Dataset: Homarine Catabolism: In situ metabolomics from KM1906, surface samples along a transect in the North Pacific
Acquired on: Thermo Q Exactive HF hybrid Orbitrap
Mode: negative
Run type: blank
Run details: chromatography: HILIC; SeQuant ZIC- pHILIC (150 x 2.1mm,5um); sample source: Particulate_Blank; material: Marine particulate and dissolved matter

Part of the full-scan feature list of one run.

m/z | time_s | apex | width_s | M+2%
92.966 | 1142 | 4.9e4 | 11 | -
255.923 | 1142 | 4.5e4 | 6 | -
111.936 | 1142 | 4.3e4 | 5 | -
194.970 | 1143 | 4.2e4 | 7 | -
220.944 | 1144 | 6.3e4 | 23 | -
115.003 | 1144 | 5.2e4 | 29 | -
116.949 | 1145 | 7.7e4 | 94 | -
228.933 | 1145 | 4.8e4 | 15 | -
82.029 | 1146 | 2.7e5 | 16 | -
212.132 | 1146 | 8.2e4 | 79 | -
157.997 | 1146 | 6.7e4 | 53 | -
203.936 | 1146 | 5.1e4 | 6 | -
61.037 | 1147 | 4.5e4 | 8 | -
250.922 | 1148 | 5.9e4 | 12 | -
158.925 | 1148 | 3.8e4 | 8 | -
337.907 | 1149 | 5.3e4 | 27 | -
195.947 | 1150 | 6.4e4 | 25 | -
227.057 | 1150 | 5.7e4 | 35 | -
258.944 | 1150 | 5.5e4 | 16 | -
325.185 | 1150 | 4.1e4 | 14 | -
263.912 | 1151 | 6.7e4 | 28 | -
129.055 | 1151 | 5.8e4 | 17 | -
158.963 | 1151 | 5.4e4 | 10 | -
185.083 | 1151 | 3.9e4 | 5 | -
61.036 | 1152 | 5.7e4 | 15 | -
61.018 | 1153 | 1.4e5 | 5 | -
188.954 | 1153 | 8.0e4 | 37 | -
174.954 | 1153 | 7.9e4 | 21 | -
210.078 | 1153 | 6.5e4 | 6 | -
200.094 | 1153 | 5.6e4 | 5 | -
161.082 | 1153 | 5.5e4 | 10 | -
120.019 | 1153 | 5.2e4 | 15 | -
264.413 | 1153 | 4.9e4 | 11 | -
184.062 | 1153 | 4.1e4 | 7 | -
71.013 | 1153 | 3.9e4 | 9 | -
134.986 | 1154 | 5.8e4 | 37 | -
257.948 | 1154 | 5.7e4 | 26 | -
72.008 | 1154 | 5.3e4 | 9 | -
174.066 | 1154 | 5.0e4 | 11 | -
104.024 | 1154 | 5.0e4 | 12 | -
230.967 | 1156 | 4.9e4 | 8 | -
264.911 | 1157 | 6.1e4 | 19 | -
179.057 | 1157 | 5.4e4 | 12 | -
138.030 | 1157 | 4.6e4 | 12 | -
105.935 | 1157 | 4.4e4 | 13 | -
92.974 | 1157 | 3.9e4 | 5 | -
92.049 | 1160 | 1.9e5 | 84 | -
141.965 | 1161 | 8.8e4 | 79 | -
194.970 | 1161 | 4.7e4 | 14 | -
123.549 | 1161 | 4.6e4 | 18 | -
325.184 | 1162 | 4.5e4 | 7 | -
80.916 | 1164 | 1.2e5 | 7 | -
264.943 | 1164 | 4.6e4 | 10 | -
249.970 | 1165 | 4.0e4 | 14 | -
272.884 | 1166 | 6.6e4 | 32 | -
176.082 | 1166 | 5.6e4 | 6 | -
215.082 | 1166 | 4.3e4 | 16 | -
238.949 | 1166 | 3.9e4 | 11 | -
228.933 | 1167 | 5.4e4 | 10 | -
123.030 | 1167 | 4.6e4 | 7 | -
188.954 | 1168 | 7.5e4 | 42 | -
261.913 | 1168 | 5.6e4 | 8 | -
135.035 | 1168 | 3.9e4 | 6 | -
204.089 | 1169 | 8.3e4 | 30 | -
195.905 | 1169 | 7.0e4 | 30 | -
157.000 | 1169 | 5.5e4 | 63 | -
137.940 | 1170 | 2.6e5 | 68 | -
162.967 | 1170 | 6.1e4 | 9 | -
203.936 | 1170 | 5.4e4 | 7 | -
93.017 | 1170 | 5.0e4 | 58 | -
288.958 | 1170 | 4.0e4 | 19 | -
114.019 | 1171 | 1.5e5 | 27 | -
147.067 | 1172 | 3.0e5 | 37 | -
124.051 | 1172 | 3.0e5 | 57 | -
93.008 | 1172 | 2.8e5 | 40 | -
121.040 | 1172 | 2.6e5 | 10 | -
125.035 | 1172 | 2.4e5 | 62 | -
111.019 | 1172 | 1.8e5 | 61 | -
141.000 | 1172 | 1.8e5 | 98 | -
74.024 | 1172 | 1.6e5 | 34 | -
135.055 | 1172 | 1.6e5 | 31 | -
116.024 | 1172 | 1.5e5 | 13 | -
109.941 | 1172 | 1.4e5 | 63 | -
79.029 | 1172 | 1.0e5 | 5 | -
108.039 | 1172 | 9.7e4 | 21 | -
227.265 | 1172 | 8.7e4 | 18 | -
147.030 | 1172 | 8.4e4 | 11 | -
220.945 | 1172 | 8.0e4 | 13 | -
158.035 | 1172 | 7.4e4 | 37 | -
87.019 | 1172 | 6.2e4 | 16 | -
93.018 | 1172 | 5.9e4 | 43 | -
219.088 | 1172 | 5.5e4 | 20 | -
115.014 | 1172 | 5.2e4 | 15 | -
93.045 | 1172 | 5.0e4 | 11 | -
146.024 | 1172 | 5.8e4 | 14 | -
116.019 | 1172 | 5.5e4 | 11 | -
92.049 | 1173 | 1.8e5 | 21 | -
61.036 | 1173 | 5.7e4 | 26 | -
210.078 | 1174 | 1.0e5 | 37 | -
251.422 | 1174 | 6.9e4 | 25 | -
